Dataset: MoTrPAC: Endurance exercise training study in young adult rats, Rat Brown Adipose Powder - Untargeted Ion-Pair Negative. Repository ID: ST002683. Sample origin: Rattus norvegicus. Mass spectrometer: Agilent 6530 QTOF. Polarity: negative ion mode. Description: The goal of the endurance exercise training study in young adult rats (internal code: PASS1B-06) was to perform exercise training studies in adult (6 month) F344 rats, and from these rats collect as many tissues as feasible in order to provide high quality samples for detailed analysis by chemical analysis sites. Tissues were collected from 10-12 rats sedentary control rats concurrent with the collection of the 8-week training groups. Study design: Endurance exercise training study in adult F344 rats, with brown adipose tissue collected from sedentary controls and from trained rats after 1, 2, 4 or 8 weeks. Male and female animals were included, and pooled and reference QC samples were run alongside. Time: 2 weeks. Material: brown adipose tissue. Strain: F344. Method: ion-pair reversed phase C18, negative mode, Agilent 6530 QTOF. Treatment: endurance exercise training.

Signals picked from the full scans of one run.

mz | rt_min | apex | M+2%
294.095 | 2.34 | 7.8e3 | -
676.233 | 2.34 | 5.0e3 | -
694.207 | 2.34 | 4.8e3 | -
535.110 | 2.34 | 4.5e3 | -
517.140 | 2.34 | 3.7e3 | -
841.261 | 2.34 | 3.1e3 | -
770.189 | 2.34 | 3.0e3 | -
457.124 | 2.34 | 2.5e3 | -
447.172 | 2.36 | 1.2e4 | -
417.065 | 2.36 | 8.8e3 | -
270.005 | 2.36 | 7.8e3 | -
600.250 | 2.36 | 6.0e3 | -
606.183 | 2.36 | 5.1e3 | 47
659.285 | 2.36 | 4.8e3 | -
246.028 | 2.36 | 4.6e3 | -
499.069 | 2.36 | 3.7e3 | -
303.943 | 2.36 | 3.0e3 | -
847.285 | 2.36 | 2.8e3 | -
771.302 | 2.36 | 2.6e3 | -
690.185 | 2.36 | 2.5e3 | -
131.945 | 2.36 | 2.3e3 | -
423.083 | 2.37 | 8.2e3 | -
536.219 | 2.37 | 7.0e3 | 48
277.084 | 2.37 | 6.9e3 | -
299.138 | 2.37 | 4.7e3 | -
741.192 | 2.37 | 4.7e3 | 55
383.143 | 2.37 | 4.6e3 | -
689.295 | 2.37 | 4.5e3 | -
594.135 | 2.37 | 4.0e3 | -
308.046 | 2.37 | 4.0e3 | -
465.145 | 2.37 | 3.7e3 | -
606.281 | 2.37 | 3.5e3 | -
753.331 | 2.37 | 3.0e3 | -
437.037 | 2.37 | 3.0e3 | -
435.240 | 2.37 | 2.9e3 | -
563.168 | 2.37 | 2.7e3 | -
971.456 | 2.37 | 2.6e3 | -
983.411 | 2.37 | 2.5e3 | -
588.317 | 2.37 | 2.4e3 | -
700.230 | 2.37 | 2.4e3 | -
111.021 | 2.37 | 2.3e3 | -
577.217 | 2.37 | 2.3e3 | -
385.141 | 2.37 | 2.3e3 | -
708.156 | 2.37 | 2.3e3 | -
696.275 | 2.37 | 2.3e3 | -
607.293 | 2.39 | 1.3e4 | 44
595.338 | 2.39 | 9.8e3 | -
683.276 | 2.39 | 9.8e3 | 54
136.108 | 2.39 | 8.6e3 | -
889.453 | 2.39 | 7.6e3 | -
760.369 | 2.39 | 7.4e3 | 47
836.352 | 2.39 | 6.3e3 | 44
435.038 | 2.39 | 6.2e3 | -
818.379 | 2.39 | 6.0e3 | -
895.472 | 2.39 | 5.9e3 | -
452.211 | 2.39 | 5.8e3 | -
748.330 | 2.39 | 5.8e3 | 46
100.934 | 2.39 | 5.8e3 | -
605.288 | 2.39 | 5.8e3 | -
310.151 | 2.39 | 5.7e3 | -
461.123 | 2.39 | 5.4e3 | -
114.935 | 2.39 | 5.0e3 | -
445.194 | 2.39 | 4.9e3 | -
901.405 | 2.39 | 4.6e3 | -
748.414 | 2.39 | 4.4e3 | -
824.399 | 2.39 | 4.4e3 | -
913.443 | 2.39 | 4.3e3 | -
432.031 | 2.39 | 4.2e3 | -
446.194 | 2.39 | 4.1e3 | -
599.271 | 2.39 | 4.0e3 | -
758.362 | 2.39 | 3.8e3 | -
451.202 | 2.39 | 3.8e3 | -
830.332 | 2.39 | 3.8e3 | 53
1060.503 | 2.39 | 3.8e3 | 66
1054.482 | 2.39 | 3.6e3 | -
317.102 | 2.39 | 3.6e3 | -
894.268 | 2.39 | 3.5e3 | 72
883.434 | 2.39 | 3.4e3 | -
723.220 | 2.39 | 3.4e3 | -
842.372 | 2.39 | 3.3e3 | -
1042.529 | 2.39 | 3.2e3 | -
534.213 | 2.39 | 3.1e3 | -
558.163 | 2.39 | 3.1e3 | -
901.489 | 2.39 | 3.0e3 | -
681.272 | 2.39 | 3.0e3 | -
747.210 | 2.39 | 2.9e3 | -
898.279 | 2.39 | 2.8e3 | -
613.312 | 2.39 | 2.8e3 | -
903.403 | 2.39 | 2.7e3 | -
752.344 | 2.39 | 2.6e3 | -
303.046 | 2.39 | 2.6e3 | -
680.268 | 2.39 | 2.5e3 | -
905.422 | 2.39 | 2.5e3 | -
1066.521 | 2.39 | 2.5e3 | -
1063.312 | 2.39 | 2.4e3 | -
919.371 | 2.39 | 2.4e3 | -
306.050 | 2.41 | 1.1e4 | -
588.114 | 2.41 | 8.9e3 | 53
671.322 | 2.41 | 8.4e3 | -
132.924 | 2.41 | 8.2e3 | -
380.177 | 2.41 | 8.2e3 | -
215.065 | 2.41 | 8.1e3 | -
907.426 | 2.41 | 7.6e3 | 45
570.143 | 2.41 | 6.4e3 | -
730.359 | 2.41 | 5.4e3 | -
677.257 | 2.41 | 5.2e3 | 43
765.280 | 2.41 | 4.9e3 | 43
453.199 | 2.41 | 4.6e3 | -
524.264 | 2.41 | 4.5e3 | -
371.188 | 2.41 | 4.5e3 | -
588.212 | 2.41 | 4.4e3 | -
576.282 | 2.41 | 4.2e3 | -
687.290 | 2.41 | 3.2e3 | -
812.362 | 2.41 | 3.1e3 | -
527.197 | 2.41 | 3.1e3 | -
989.429 | 2.41 | 3.1e3 | -
618.223 | 2.41 | 3.0e3 | 59
528.200 | 2.41 | 3.0e3 | -
1048.547 | 2.41 | 2.9e3 | -
456.122 | 2.41 | 2.9e3 | -
582.302 | 2.41 | 2.8e3 | -
410.080 | 2.41 | 2.7e3 | -
470.099 | 2.41 | 2.7e3 | -
1047.345 | 2.41 | 2.6e3 | -
368.077 | 2.41 | 2.6e3 | -
900.288 | 2.41 | 2.5e3 | -
918.356 | 2.41 | 2.5e3 | -
598.269 | 2.41 | 2.4e3 | -
99.926 | 2.42 | 1.0e4 | -
612.203 | 2.42 | 9.2e3 | 54
360.153 | 2.42 | 6.0e3 | -
576.159 | 2.42 | 5.3e3 | -
561.172 | 2.42 | 4.5e3 | -
747.307 | 2.42 | 4.2e3 | -
759.260 | 2.42 | 4.2e3 | -
549.215 | 2.42 | 3.8e3 | -
288.180 | 2.42 | 3.4e3 | -
741.288 | 2.42 | 3.2e3 | -
714.247 | 2.42 | 3.1e3 | -
460.128 | 2.42 | 3.0e3 | -
677.340 | 2.42 | 3.0e3 | -
729.236 | 2.42 | 2.9e3 | -
604.085 | 2.42 | 2.7e3 | -
424.141 | 2.42 | 2.6e3 | -
424.085 | 2.42 | 2.5e3 | -
188.046 | 2.42 | 2.5e3 | -
271.006 | 2.42 | 2.4e3 | -
888.253 | 2.42 | 2.4e3 | -
396.139 | 2.44 | 1.0e4 | -
517.041 | 2.44 | 4.2e3 | -
688.187 | 2.44 | 4.2e3 | -
110.025 | 2.44 | 3.0e3 | -
652.147 | 2.44 | 3.0e3 | -
619.110 | 2.44 | 2.5e3 | -
117.929 | 2.46 | 1.2e4 | -
360.998 | 2.46 | 5.8e3 | -
623.132 | 2.46 | 5.4e3 | -
464.039 | 2.46 | 5.1e3 | -
617.114 | 2.46 | 4.7e3 | -
118.929 | 2.46 | 3.6e3 | -
599.142 | 2.46 | 3.5e3 | -
670.215 | 2.46 | 2.9e3 | -
505.086 | 2.46 | 2.9e3 | -
524.159 | 2.46 | 2.7e3 | -
681.144 | 2.46 | 2.4e3 | -
470.056 | 2.47 | 6.8e3 | -
546.040 | 2.47 | 5.0e3 | 50
699.116 | 2.47 | 4.4e3 | -
446.066 | 2.47 | 4.3e3 | -
345.992 | 2.47 | 3.1e3 | -
705.136 | 2.47 | 2.7e3 | -
611.176 | 2.47 | 2.5e3 | -
641.128 | 2.47 | 2.4e3 | -
687.161 | 2.47 | 2.4e3 | -
625.202 | 2.47 | 2.3e3 | -
472.125 | 2.47 | 2.3e3 | -
552.059 | 2.49 | 5.7e3 | -
359.004 | 2.49 | 5.5e3 | -
494.071 | 2.49 | 3.7e3 | -
115.921 | 2.49 | 3.6e3 | -
472.052 | 2.49 | 3.6e3 | -
61.989 | 2.49 | 3.3e3 | -
610.070 | 2.49 | 3.1e3 | -
401.051 | 2.49 | 2.6e3 | -
412.069 | 2.49 | 2.4e3 | -
506.021 | 2.49 | 2.3e3 | -
554.055 | 2.49 | 2.3e3 | -
534.085 | 2.51 | 5.5e3 | -
325.066 | 2.51 | 5.4e3 | -
628.044 | 2.51 | 4.6e3 | 47
441.008 | 2.51 | 3.5e3 | -
488.051 | 2.51 | 3.1e3 | -
570.057 | 2.51 | 2.4e3 | -
576.074 | 2.51 | 2.3e3 | -
158.939 | 2.52 | 7.6e3 | -
143.992 | 2.52 | 3.5e3 | -
616.090 | 2.52 | 2.4e3 | -
141.017 | 2.54 | 1.3e4 | -
217.854 | 2.54 | 3.2e3 | -
632.957 | 2.56 | 2.5e3 | 72
